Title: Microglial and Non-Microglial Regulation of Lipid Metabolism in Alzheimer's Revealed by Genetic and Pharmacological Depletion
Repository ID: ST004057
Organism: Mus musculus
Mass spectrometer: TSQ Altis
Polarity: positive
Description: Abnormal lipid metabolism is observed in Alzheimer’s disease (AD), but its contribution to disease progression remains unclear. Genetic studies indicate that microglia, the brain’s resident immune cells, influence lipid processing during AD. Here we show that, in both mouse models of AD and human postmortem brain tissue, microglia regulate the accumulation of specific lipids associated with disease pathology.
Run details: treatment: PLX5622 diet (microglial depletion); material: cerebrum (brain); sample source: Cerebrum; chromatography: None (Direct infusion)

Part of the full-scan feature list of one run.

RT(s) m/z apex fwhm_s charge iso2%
29 933.2 3.7e5 8 - -
29 598.7 3.7e5 7 - -
29 567.2 3.4e5 32 - -
29 932.2 3.4e5 31 - -
29 930.6 3.1e5 41 - -
29 994.1 3.1e5 22 - -
29 890.0 2.8e5 40 - -
29 662.4 2.6e5 27 - -
29 985.0 2.4e5 38 - -
30 603.3 4.2e5 15 - -
30 853.7 4.0e5 32 - -
30 884.0 3.1e5 14 - -
30 929.1 2.9e5 22 - -
30 873.8 2.8e5 12 - -
30 945.4 2.8e5 8 - -
30 974.1 2.8e5 20 - -
30 561.3 2.7e5 28 - -
30 944.5 2.7e5 26 - -
30 995.8 2.7e5 19 - -
30 935.4 2.6e5 281 - -
30 958.6 2.4e5 29 - -
31 605.3 4.3e5 19 - -
31 645.6 4.2e5 39 - -
31 627.4 2.8e5 278 - -
31 911.1 2.6e5 8 - -
31 962.4 2.6e5 277 - -
31 628.6 2.6e5 33 - -
31 922.2 2.5e5 22 - -
32 826.0 3.6e5 10 - -
32 905.7 3.4e5 282 - -
32 968.9 3.4e5 18 - -
32 543.2 3.2e5 30 - -
32 948.0 3.2e5 16 - -
32 900.1 3.0e5 4 - -
32 972.6 2.8e5 30 - -
32 544.6 2.8e5 4 - -
32 876.3 2.5e5 8 - -
33 828.7 6.2e5 6 - -
33 545.4 5.0e5 18 - -
33 688.3 4.3e5 8 - -
33 917.0 4.1e5 17 - -
33 880.7 2.7e5 284 - -
33 669.9 2.6e5 26 - -
33 659.2 2.6e5 278 - -
33 583.4 2.5e5 41 - -
33 887.8 2.4e5 6 - -
34 925.6 3.0e5 25 - -
34 932.6 2.8e5 274 - -
34 991.1 2.7e5 30 - -
34 618.4 2.7e5 277 - -
34 954.1 2.6e5 34 - -
35 746.5 1.4e6 32 - -
35 830.6 5.9e5 274 - -
35 869.9 4.0e5 27 - -
35 875.7 3.8e5 21 - -
35 885.7 3.3e5 18 - -
35 979.5 3.0e5 27 1 -
35 934.7 3.0e5 29 - -
35 619.5 2.9e5 18 - -
35 641.3 2.8e5 274 - -
35 957.0 2.7e5 279 - -
35 910.5 2.6e5 13 - -
35 920.1 2.6e5 27 - -
35 976.8 2.5e5 31 - -
36 509.0 6.1e5 15 - -
36 874.4 3.0e5 271 - -
36 997.6 2.8e5 268 - -
36 541.4 2.7e5 9 - -
36 995.4 2.7e5 21 - -
36 954.9 2.6e5 14 - -
36 923.9 2.6e5 21 - -
36 616.7 2.5e5 10 - -
36 973.7 2.4e5 271 - -
37 972.0 3.1e5 15 - -
37 974.7 2.9e5 17 1 -
37 898.2 2.9e5 8 - -
37 929.6 2.7e5 31 - -
37 992.9 2.6e5 14 - -
37 986.0 2.5e5 14 - -
38 733.7 4.9e5 9 - -
38 896.4 4.3e5 39 - -
38 879.5 3.8e5 278 - -
38 888.6 3.5e5 271 1 -
38 871.2 3.3e5 23 - -
38 598.3 3.0e5 16 - -
38 933.7 3.0e5 49 - -
39 595.2 5.2e5 34 - -
39 593.0 4.0e5 13 - -
39 729.2 3.7e5 26 - -
39 621.6 3.4e5 8 - -
39 553.0 3.2e5 11 - -
39 589.2 3.1e5 28 - -
39 965.7 2.9e5 16 - -
39 952.3 2.8e5 16 1 -
39 515.5 2.8e5 25 - -
39 941.8 2.6e5 268 - -
39 873.2 2.6e5 272 - -
39 656.4 2.5e5 33 - -
40 747.2 1.3e6 10 - -
40 750.3 8.8e5 30 - -
40 745.1 4.6e5 9 - -
40 691.6 4.4e5 18 - -
40 858.9 3.4e5 22 - -
40 690.2 3.4e5 272 - -
40 861.0 3.2e5 22 - -
40 714.7 3.0e5 279 - -
40 927.0 2.5e5 22 - -
40 980.7 2.5e5 267 - -
41 751.8 4.3e5 6 - -
41 599.4 4.1e5 7 - -
41 970.0 3.0e5 16 - -
41 571.1 2.9e5 18 - -
41 957.8 2.7e5 19 - -
41 600.7 2.5e5 8 - -
41 648.0 2.5e5 12 - -
42 827.7 4.3e5 264 - -
42 949.2 2.6e5 36 - -
43 733.0 3.3e5 12 - -
43 717.9 3.2e5 18 - -
43 936.4 2.6e5 23 - -
43 891.6 2.5e5 262 - -
44 905.2 2.7e5 271 - -
44 971.5 2.4e5 266 - -
45 865.7 3.3e5 8 - -
45 720.1 3.2e5 16 - -
45 876.2 3.0e5 13 - -
45 528.9 2.8e5 9 - -
45 727.9 2.7e5 10 - -
45 941.2 2.6e5 12 - -
46 850.2 3.7e5 6 - -
46 537.9 3.3e5 6 - -
46 948.5 2.7e5 260 - -
46 893.9 2.7e5 261 - -
46 962.1 2.6e5 16 - -
47 707.7 3.0e5 10 - -
47 625.4 2.8e5 262 - -
47 728.6 2.8e5 259 - -
48 601.2 3.8e5 266 - -
48 712.0 3.4e5 7 - -
48 940.6 3.1e5 277 - -
48 895.7 3.1e5 272 - -
48 507.9 2.6e5 7 - -
48 966.2 2.4e5 13 - -
49 565.4 2.8e5 12 - -
49 866.2 2.8e5 7 - -
49 912.7 2.7e5 267 - -
49 881.2 2.6e5 13 - -
49 922.4 2.6e5 260 - -
49 904.3 2.6e5 7 - -
49 924.5 2.5e5 258 - -
49 980.1 2.5e5 267 - -
49 585.3 2.5e5 19 - -
49 992.5 2.4e5 262 - -
50 945.9 3.0e5 23 - -
50 716.3 2.9e5 15 - -
50 702.4 2.6e5 11 - -
50 663.0 2.5e5 11 - -
50 629.9 2.5e5 256 - -
51 730.8 5.6e5 261 - -
51 978.7 2.8e5 43 - -
51 987.0 2.5e5 259 - -
52 824.4 4.1e5 14 - -
52 519.3 3.1e5 12 - -
52 594.8 2.9e5 9 - -
52 714.0 2.6e5 260 - -
52 995.5 2.5e5 251 1 -
52 927.6 2.5e5 256 - -
53 723.6 1.9e6 260 - -
53 750.8 4.1e5 8 - -
53 913.9 4.1e5 260 - -
53 721.6 3.3e5 254 - -
53 715.7 2.8e5 260 - -
53 886.3 2.7e5 281 - -
54 687.2 3.2e5 261 - -
54 877.7 2.6e5 260 - -
54 874.8 2.5e5 12 1 -
55 595.6 4.3e5 12 1 -
55 857.8 3.0e5 14 - -
55 633.6 2.8e5 267 - -
55 903.6 2.7e5 253 - -
55 910.5 2.6e5 261 - -
55 914.4 2.5e5 250 - -
55 915.3 2.5e5 16 - -
56 720.1 3.1e5 249 - -
56 731.9 3.1e5 10 - -
56 859.6 2.7e5 266 - -
56 887.7 2.5e5 258 - -
56 603.2 2.5e5 251 - -
56 733.9 2.5e5 250 - -
56 934.3 2.4e5 254 - -
56 645.1 2.4e5 8 - -
57 862.6 3.5e5 262 - -
57 896.7 3.4e5 285 - -
57 727.7 3.2e5 255 - -
57 906.6 2.6e5 262 - -
57 890.5 2.6e5 258 - -
57 971.1 2.4e5 255 - -
58 826.1 4.8e5 255 - -
58 690.7 3.4e5 257 - -
58 894.7 2.8e5 16 - -
58 532.5 2.7e5 11 - -
58 605.4 2.7e5 12 - -
58 991.5 2.6e5 261 - -
58 922.7 2.5e5 258 1 -
59 778.3 9.9e5 252 - -
59 710.6 9.1e5 251 - -
59 750.4 6.5e5 256 - -
59 687.7 3.3e5 249 - -
59 868.7 3.2e5 268 - -
59 718.3 3.1e5 250 - -
59 946.7 2.8e5 251 - -
59 898.9 2.6e5 259 - -
59 617.1 2.6e5 248 - -
59 886.9 2.5e5 251 - -
60 708.1 3.3e5 258 - -
60 639.7 2.5e5 253 - -
301 752.8 6.7e5 249 - -
301 824.3 3.1e5 247 - -
302 837.4 2.7e5 249 - -
303 621.4 3.7e5 262 - -
305 821.1 4.0e5 251 - -
306 732.0 2.7e5 8 - -
308 750.8 3.3e5 10 - -
308 823.8 2.6e5 4 - -
309 914.1 3.1e5 5 - -
309 827.5 2.8e5 4 - -
310 852.6 3.5e5 259 - -
310 902.5 2.4e5 5 - -
311 844.6 4.4e5 3 - -
311 847.6 3.3e5 4 - -
311 843.6 2.9e5 3 - -
311 888.7 2.4e5 4 - -
312 832.6 8.4e5 4 1 -
312 784.6 8.4e5 4 1 -
312 737.6 7.9e5 3 - -
312 786.6 7.0e5 4 - -
312 838.6 6.6e5 4 1 -
312 736.6 5.2e5 3 - -
312 834.5 5.1e5 5 1 -
312 836.6 3.9e5 4 1 -
312 835.0 3.2e5 7 - -
312 691.0 3.2e5 4 - -
312 883.5 2.5e5 6 - -
313 682.5 1.8e6 4 1 10
313 734.6 1.1e6 4 1 -
313 783.6 9.7e5 4 - -
313 781.5 7.8e5 4 - -
313 827.7 3.6e5 7 - -
313 732.5 3.2e5 3 - -
313 727.4 2.9e5 5 - -
313 631.6 2.8e5 4 - -
313 872.4 2.7e5 7 - -
313 729.9 2.5e5 9 - -
313 679.4 1.5e6 7 - -
313 723.6 1.4e6 7 - -
313 820.7 6.7e5 6 - -
313 779.6 6.3e5 8 - -
313 772.6 5.3e5 6 - -
313 773.6 4.4e5 10 - -
313 828.5 4.2e5 6 - -
313 621.4 2.8e5 6 1 -
313 629.5 2.7e5 9 - -
314 810.6 7.1e5 4 - -
314 811.6 6.1e5 3 - -
314 822.6 5.5e5 6 - -
314 860.6 4.7e5 4 1 -
314 864.5 3.4e5 4 - -
314 862.6 3.4e5 4 - -
314 712.4 2.7e5 9 - -
314 914.9 2.6e5 4 - -
314 859.6 2.5e5 3 - -
315 674.3 1.1e6 6 1 25
315 770.6 1.1e6 6 1 -
315 775.6 8.0e5 7 - -
315 759.6 4.6e5 4 - -
315 824.3 4.3e5 9 1 -
315 870.8 3.2e5 5 1 -
315 868.5 2.8e5 6 - -
315 858.6 2.6e5 5 - -
315 972.3 2.4e5 6 1 -
316 673.1 8.8e5 6 - -
316 776.6 7.3e5 7 1 -
316 821.6 4.9e5 5 - -
316 730.7 3.8e5 8 - -
316 623.4 3.4e5 5 - -
316 831.5 3.3e5 3 - -
316 878.6 2.9e5 11 - -
316 825.2 2.4e5 6 - -
317 782.6 1.9e6 6 - -
317 834.6 5.5e5 4 - -
317 833.7 5.1e5 3 - -
317 785.6 5.0e5 6 - -
317 631.4 3.2e5 4 - -
317 733.6 2.8e5 6 - -
317 882.6 2.7e5 12 - -
317 884.6 2.5e5 4 - -
317 682.5 1.9e6 10 1 -
317 738.5 1.2e6 31 - -
317 838.6 7.2e5 6 - -
317 735.5 6.6e5 6 - -
317 746.3 6.3e5 6 - -
317 786.6 6.1e5 6 - -
317 787.6 5.5e5 10 - -
317 732.0 3.2e5 7 - -
317 896.6 2.6e5 6 1 -
317 845.6 2.5e5 6 - -
318 697.5 4.3e5 4 - -
318 850.7 4.1e5 5 1 -
318 743.6 3.6e5 7 1 -
318 846.5 3.6e5 5 - -
318 752.1 3.0e5 6 - -
318 745.5 2.9e5 7 - -
318 843.6 2.7e5 18 - -
318 900.6 2.6e5 20 - -
318 897.5 2.5e5 7 - -
319 704.5 2.7e5 6 - -
320 737.6 8.0e5 42 - -
321 758.6 7.0e5 7 1 -
321 651.4 2.5e5 2 - -
321 799.6 9.5e5 10 - -
321 802.6 6.7e5 8 - -
321 803.6 6.1e5 6 - -
321 755.6 5.0e5 8 - -
321 854.6 4.7e5 9 - -
321 863.5 2.8e5 4 - -
321 858.5 2.6e5 3 1 -
321 870.6 2.5e5 6 - -
321 750.0 2.5e5 17 - -
322 696.5 1.0e6 8 - -
322 746.6 9.9e5 7 1 -
322 748.3 8.5e5 3 - -
322 806.6 8.2e5 6 - -
322 695.5 7.7e5 8 - -
322 749.3 7.2e5 7 1 -
322 692.5 6.7e5 8 1 -
322 805.7 5.4e5 4 - -
322 801.6 4.8e5 10 - -
322 860.6 4.4e5 6 - -
322 809.6 4.2e5 5 - -
322 745.1 2.8e5 6 - -
322 687.4 2.6e5 6 1 -
322 914.9 2.5e5 6 - -
323 688.7 3.0e5 6 1 -
323 691.2 2.5e5 9 - -
324 778.5 7.0e5 26 - -
324 725.5 3.6e5 16 - -
324 601.3 3.0e5 3 - -
325 850.5 3.7e5 27 - -
325 847.6 2.8e5 14 - -
325 621.3 2.7e5 6 - -
325 770.6 9.7e5 6 - -
325 710.2 5.7e5 10 - -
325 772.6 5.2e5 6 - -
325 839.6 5.1e5 6 - -
325 773.6 4.4e5 6 - -
325 828.6 3.8e5 14 1 -
325 708.5 3.7e5 3 - -
325 836.6 3.7e5 4 - -
325 899.6 3.3e5 9 - -
325 831.6 3.2e5 4 - -
326 777.7 7.2e5 6 - -
326 776.6 6.9e5 7 - -
326 844.7 4.0e5 9 - -
327 673.1 8.3e5 6 - -
327 822.6 5.8e5 6 - -
327 736.6 5.5e5 14 - -
327 913.8 3.5e5 3 - -
327 826.5 2.8e5 20 1 -
327 745.7 2.6e5 6 - -
328 856.5 3.1e5 3 1 -
328 689.2 2.9e5 5 - -
329 752.6 6.4e5 15 - -
329 751.6 2.9e5 9 - -
329 637.2 2.6e5 9 - -
349 780.8 3.5e5 6 - -
354 779.6 3.0e5 25 - -
354 778.8 2.6e5 6 - -
355 782.1 4.6e5 6 - -
357 777.2 2.9e5 10 - -
361 780.1 3.1e5 5 - -
366 747.4 2.9e5 22 - -
373 760.6 4.3e6 3 1 24
373 674.4 2.7e6 3 1 10
373 734.5 1.5e6 5 - -
373 810.6 9.7e5 3 - -
373 837.6 6.1e5 3 - -
373 977.5 3.1e5 3 1 -
373 732.5 2.5e5 4 - -
375 737.7 3.2e5 9 - -
378 926.5 3.1e5 3 1 -
379 674.3 1.5e6 3 - -
379 673.3 1.0e6 3 - -
382 810.6 1.9e6 4 - -
382 825.6 1.2e6 6 1 -
382 708.5 1.1e6 3 1 -
382 707.5 9.5e5 3 - -
382 706.5 6.8e5 4 - -
382 824.6 5.9e5 3 1 -
382 705.6 4.2e5 6 - -
382 712.5 2.5e5 3 - -
